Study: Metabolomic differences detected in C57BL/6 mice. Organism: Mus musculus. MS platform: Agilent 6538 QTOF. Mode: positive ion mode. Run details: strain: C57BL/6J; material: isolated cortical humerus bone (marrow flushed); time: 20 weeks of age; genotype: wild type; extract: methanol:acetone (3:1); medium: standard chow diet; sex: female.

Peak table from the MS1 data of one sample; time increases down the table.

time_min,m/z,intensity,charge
9.65,139.104,1.9e3,-
9.65,132.063,1.5e3,-
9.68,217.097,3.6e3,-
9.68,213.886,1.6e3,-
9.68,200.852,1.5e3,-
9.70,242.862,1.3e3,-
9.72,350.835,1.7e3,-
9.72,166.128,1.7e3,-
9.72,126.089,1.6e3,-
9.72,206.880,1.6e3,-
9.72,157.895,1.5e3,-
9.74,140.919,6.9e3,-
9.74,252.832,3.0e3,-
9.74,292.875,2.1e3,-
9.74,223.862,1.9e3,-
9.74,305.148,1.8e3,-
9.74,198.934,1.8e3,-
9.77,130.155,1.6e3,-
9.79,266.886,3.9e3,-
9.79,278.834,3.1e3,-
9.81,192.883,2.5e3,-
9.81,241.877,1.7e3,-
9.81,179.904,1.4e3,-
9.81,301.134,1.4e3,-
9.83,102.951,4.5e3,-
9.83,116.928,2.6e3,-
9.83,250.873,1.8e3,-
9.83,213.881,1.6e3,-
9.86,175.915,5.9e3,-
9.86,292.869,2.1e3,-
9.86,324.836,1.5e3,-
9.88,161.977,5.0e3,-
9.88,206.370,2.3e3,-
9.88,321.822,1.3e3,-
9.90,295.188,2.5e3,-
9.90,138.932,1.9e3,-
9.90,270.809,1.8e3,-
9.95,126.965,3.7e3,-
9.95,288.824,1.5e3,-
9.99,166.133,2.3e3,-
10.02,292.875,2.4e3,-
10.04,195.963,2.4e3,-
10.04,335.860,1.8e3,-
10.04,157.895,1.4e3,-
10.06,115.956,3.4e3,-
10.06,226.152,1.7e3,-
10.08,134.891,7.4e3,-
10.08,370.831,2.4e3,-
10.08,200.852,1.6e3,-
10.11,370.824,2.8e3,-
10.11,183.877,1.7e3,-
10.11,185.882,1.4e3,-
10.13,176.889,2.1e3,-
10.13,305.154,1.9e3,-
10.15,193.928,5.0e3,-
10.15,154.899,1.7e3,-
10.15,291.828,1.3e3,-
10.18,102.940,4.3e3,-
10.18,310.794,2.3e3,-
10.18,288.865,2.2e3,-
10.20,292.869,1.8e3,-
10.22,194.879,4.3e3,-
10.22,129.917,2.9e3,-
10.22,215.915,1.4e3,-
10.27,232.886,1.6e3,-
10.27,182.860,1.3e3,-
10.29,186.879,2.3e3,-
10.31,183.881,1.9e3,-
10.31,133.072,1.3e3,-
10.33,217.097,4.5e3,-
10.33,132.063,1.8e3,-
10.33,386.798,1.4e3,-
10.36,193.923,4.5e3,-
10.36,282.856,2.3e3,-
10.36,198.125,1.4e3,-
10.36,289.155,1.4e3,-
10.38,180.904,1.8e3,-
10.38,132.899,1.7e3,-
10.38,161.101,1.6e3,-
10.40,270.815,1.9e3,-
10.42,240.883,1.9e3,-
10.45,215.915,1.7e3,-
10.47,252.832,2.7e3,-
10.47,288.824,1.8e3,-
10.47,218.905,1.6e3,-
10.49,217.103,4.6e3,-
10.49,324.836,1.4e3,-
10.52,146.897,7.0e3,-
10.52,135.923,1.3e3,-
10.54,137.962,3.8e3,-
10.54,115.956,3.7e3,-
10.54,111.940,3.0e3,-
10.54,178.884,2.4e3,-
10.56,184.878,8.0e3,-
10.56,356.801,1.5e3,-
10.58,222.843,1.9e3,-
10.58,139.100,1.7e3,-
10.58,166.128,1.6e3,-
10.58,301.134,1.3e3,-
10.63,197.876,3.0e3,-
10.63,110.941,2.4e3,-
10.65,152.901,6.4e3,-
10.70,413.261,2.3e3,-
10.70,270.809,1.8e3,-
10.72,193.928,4.7e3,-
10.72,370.824,2.3e3,-
10.72,285.271,1.5e3,-
10.74,285.276,1.7e3,-
10.74,241.877,1.4e3,-
10.77,123.962,3.7e3,-
10.77,250.873,1.6e3,-
10.77,301.134,1.5e3,-
10.77,128.960,1.3e3,-
10.81,164.925,1.6e3,-
10.81,321.822,1.4e3,-
10.81,126.089,1.4e3,-
10.83,186.879,1.7e3,-
10.86,204.884,3.8e3,-
10.86,256.902,2.5e3,-
10.88,288.824,2.0e3,-
10.88,218.905,1.5e3,-
10.90,184.883,5.4e3,-
10.90,126.961,2.8e3,-
10.90,1559.909,1.9e3,-
10.90,197.876,1.8e3,-
10.90,161.101,1.5e3,-
10.92,177.955,5.1e3,-
10.92,192.883,3.2e3,-
10.92,154.890,1.5e3,-
10.92,372.775,1.3e3,-
10.95,114.088,2.2e3,-
10.95,206.370,1.9e3,-
10.95,305.148,1.5e3,-
10.95,250.878,1.4e3,-
10.95,183.881,1.4e3,-
10.99,148.110,2.1e3,-
10.99,166.128,1.9e3,-
10.99,273.816,1.8e3,-
10.99,157.895,1.8e3,-
10.99,179.909,1.6e3,-
11.02,217.103,3.3e3,-
11.02,195.963,1.9e3,-
11.02,292.869,1.6e3,-
11.02,213.886,1.5e3,-
11.04,144.923,2.8e3,-
11.06,283.874,2.4e3,-
11.06,245.095,1.5e3,-
11.08,335.860,1.9e3,-
11.08,157.886,1.4e3,-
11.11,129.917,2.1e3,-
11.13,295.822,1.8e3,-
11.13,181.897,1.7e3,-
11.13,324.836,1.4e3,-
11.13,198.121,1.4e3,-
11.13,128.960,1.3e3,-
11.15,305.154,1.7e3,-
11.17,185.095,1.7e3,-
11.17,114.088,1.5e3,-
11.17,300.862,1.3e3,-
11.20,236.851,4.9e3,-
11.20,222.843,1.5e3,-
11.22,102.940,5.0e3,-
11.22,240.839,1.7e3,-
11.24,110.941,2.0e3,-
11.24,320.806,1.6e3,-
11.24,181.892,1.4e3,-
11.26,217.097,3.4e3,-
11.26,215.119,1.7e3,-
11.29,184.878,6.2e3,-
11.29,206.370,1.9e3,-
11.29,198.125,1.6e3,-
11.31,193.923,3.5e3,-
11.31,273.816,2.0e3,-
11.31,372.775,1.3e3,-
11.36,130.155,2.2e3,-
11.36,294.830,1.9e3,-
11.38,282.897,1.6e3,-
11.38,183.881,1.3e3,-
11.40,270.815,1.9e3,-
11.42,138.932,2.5e3,-
11.42,133.072,1.3e3,-
11.45,239.853,1.5e3,-
11.47,252.832,2.0e3,-
11.47,175.118,1.5e3,-
11.49,158.976,1.8e3,-
11.49,282.856,1.6e3,-
11.51,137.958,2.6e3,-
11.51,353.263,1.5e3,-
11.51,250.873,1.3e3,-
11.54,154.899,1.6e3,-
11.54,200.852,1.3e3,-
11.56,310.794,3.3e3,-
11.56,356.801,1.8e3,-
11.56,334.828,1.4e3,-
11.56,216.893,1.4e3,-
11.58,193.928,3.8e3,-
11.58,126.961,2.1e3,-
11.61,204.889,2.2e3,-
11.61,176.889,1.9e3,-
11.61,132.063,1.6e3,-
11.63,195.963,2.3e3,-
11.65,240.839,1.6e3,-
11.67,295.188,2.2e3,-
11.67,147.911,1.4e3,-
11.67,242.835,1.4e3,-
11.67,215.921,1.3e3,-
11.70,226.152,1.3e3,-
11.70,241.877,1.3e3,-
11.74,270.815,1.6e3,-
11.76,217.097,4.2e3,-
11.76,372.775,1.9e3,-
11.76,291.822,1.7e3,-
11.76,198.934,1.3e3,-
11.79,250.873,1.8e3,-
11.81,102.940,4.6e3,-
11.83,134.891,5.1e3,-
11.83,126.965,2.4e3,-
11.83,157.895,1.5e3,-
11.83,297.164,1.4e3,-
11.83,182.860,1.3e3,-
11.83,179.904,1.3e3,-
11.88,228.975,1.8e3,-
11.88,129.913,1.4e3,-
11.90,1259.932,2.3e3,-
11.90,240.883,1.5e3,-
11.92,292.869,1.5e3,-
11.92,206.880,1.4e3,-
11.92,215.124,1.4e3,-
11.92,139.100,1.4e3,-
11.95,217.103,3.9e3,-
11.95,310.800,2.6e3,-
11.95,274.801,1.5e3,-
11.97,111.940,2.5e3,-
11.97,127.923,1.4e3,-
11.99,237.869,2.9e3,-
11.99,334.828,1.3e3,-
12.01,176.889,2.3e3,2
12.01,206.370,2.0e3,-
12.01,270.815,1.6e3,-
12.01,250.878,1.5e3,-
12.04,372.769,2.6e3,-
12.04,320.806,1.5e3,-
12.06,217.097,4.2e3,-
12.06,157.886,1.4e3,-
12.08,204.884,2.3e3,-
12.08,212.140,1.8e3,-
12.08,238.863,1.4e3,-
12.08,132.063,1.3e3,-
12.10,110.941,1.8e3,-
12.13,332.877,2.2e3,-
12.13,252.832,2.1e3,-
12.15,158.976,2.0e3,-
12.17,272.850,5.9e3,-
12.17,197.876,2.7e3,-
12.17,270.809,1.4e3,-
12.20,195.963,2.4e3,-
12.20,178.884,2.1e3,-
12.20,102.053,1.9e3,-
12.20,104.104,1.5e3,-
12.20,301.792,1.4e3,-
12.22,285.271,1.9e3,-
12.24,370.831,2.9e3,-
12.24,273.816,1.6e3,-
12.24,245.095,1.5e3,-
12.24,305.154,1.4e3,-
12.26,250.873,1.6e3,-
12.26,301.134,1.6e3,-
12.29,137.106,3.6e3,-
12.31,193.923,3.8e3,-
12.31,359.783,1.3e3,-
12.33,139.104,1.8e3,-
12.35,295.188,2.1e3,-
12.35,222.843,2.0e3,-
12.35,210.850,1.4e3,-
12.38,102.923,3.5e3,-
12.38,186.879,2.3e3,-
12.40,320.799,1.4e3,-
12.42,256.885,2.8e3,-
12.42,278.828,2.1e3,-
12.42,291.822,1.6e3,-
12.45,115.960,2.8e3,-
12.47,370.824,3.2e3,-
12.47,206.370,1.8e3,-
12.47,110.941,1.5e3,-
12.49,295.147,2.0e3,-
12.49,248.893,1.8e3,-
12.51,164.925,2.4e3,-
12.51,250.878,1.6e3,-
12.51,285.271,1.3e3,-
12.54,254.838,4.7e3,-
12.54,137.962,3.2e3,-
12.54,310.800,2.6e3,-
12.54,321.822,1.4e3,-
12.56,320.806,1.5e3,-
12.58,137.102,3.1e3,-
12.58,216.893,1.5e3,-
12.60,144.923,2.4e3,-
12.60,204.889,2.3e3,-
12.60,356.801,1.5e3,-
12.63,252.832,1.9e3,-
12.65,217.103,4.4e3,-
12.65,204.884,2.7e3,-
12.70,223.862,2.4e3,-
12.70,282.856,1.5e3,-
12.72,318.871,2.3e3,-
12.74,126.961,2.0e3,-
12.74,215.119,1.7e3,-
12.74,242.835,1.4e3,-
12.74,274.334,1.3e3,-
12.74,245.095,1.3e3,-
12.74,301.140,1.3e3,-
12.76,183.881,1.7e3,-
12.79,102.940,4.0e3,-
12.79,332.877,2.2e3,-
12.79,185.882,1.5e3,-
12.81,134.891,5.1e3,-
12.81,334.828,1.5e3,-
12.81,260.858,1.5e3,-
12.83,206.370,2.8e3,-
12.83,288.865,2.4e3,-
12.83,335.847,1.9e3,-
12.83,252.837,1.5e3,-
12.85,193.923,3.0e3,-
12.85,285.276,1.8e3,-
12.88,392.806,1.5e3,-
12.88,157.895,1.5e3,-
12.88,320.806,1.3e3,-
12.90,123.962,2.9e3,-
12.90,110.941,2.3e3,-
12.90,107.965,2.1e3,-
12.90,139.100,1.3e3,-
12.92,318.865,2.6e3,-
12.94,300.862,1.3e3,-
12.97,295.188,1.9e3,-
12.99,193.928,3.8e3,-
12.99,113.006,2.4e3,-
12.99,273.816,2.3e3,-
12.99,111.940,2.0e3,-
12.99,356.808,1.7e3,-
12.99,250.873,1.6e3,-
13.01,295.147,2.0e3,-
13.01,226.152,1.3e3,-
13.04,205.905,2.6e3,-
13.04,270.809,1.3e3,-
13.08,304.832,2.1e3,-
13.08,240.839,1.5e3,-
13.08,176.889,1.5e3,-
13.08,282.856,1.3e3,-
13.10,137.106,3.9e3,-
13.10,217.097,3.9e3,-
13.10,252.837,2.0e3,-
13.10,141.957,1.8e3,-
13.13,245.095,1.3e3,-
13.15,183.877,1.5e3,-
13.17,184.878,5.5e3,-
13.17,193.923,3.4e3,-
13.17,204.884,2.7e3,-
13.19,184.883,4.3e3,-
13.19,195.963,1.9e3,-
13.22,250.878,1.3e3,-
13.24,192.883,1.6e3,-
13.24,212.140,1.6e3,-
13.26,285.276,2.2e3,-
13.29,102.923,3.1e3,-
13.29,107.947,2.5e3,-
13.29,102.053,2.0e3,-
13.29,144.923,1.9e3,-
13.29,146.077,1.3e3,-
13.31,180.890,1.7e3,-
13.31,285.271,1.5e3,-
13.33,294.830,1.8e3,-
13.33,295.188,1.7e3,-
13.33,244.915,1.5e3,-
13.33,216.893,1.3e3,-
13.35,216.867,1.5e3,-
13.38,133.924,1.4e3,-
13.40,206.375,1.6e3,-
13.44,200.896,1.5e3,-
13.47,244.910,1.5e3,-
13.47,163.886,1.4e3,-
13.47,243.888,1.3e3,-
13.49,206.370,1.7e3,-
13.49,301.140,1.6e3,-
13.51,266.880,2.1e3,-
13.51,295.147,1.6e3,-
13.54,278.869,2.1e3,-
13.54,320.806,1.3e3,-
13.56,111.943,1.7e3,-
13.56,301.134,1.5e3,-
13.58,242.862,1.4e3,-
13.60,310.800,2.8e3,-
13.60,305.154,1.8e3,-
13.60,260.858,1.7e3,-
13.63,193.928,2.7e3,-
13.63,137.102,2.6e3,-
13.63,107.965,1.9e3,-
13.65,256.885,2.1e3,-
13.67,120.964,3.0e3,-
13.69,138.101,7.8e3,-
13.69,217.097,3.8e3,-
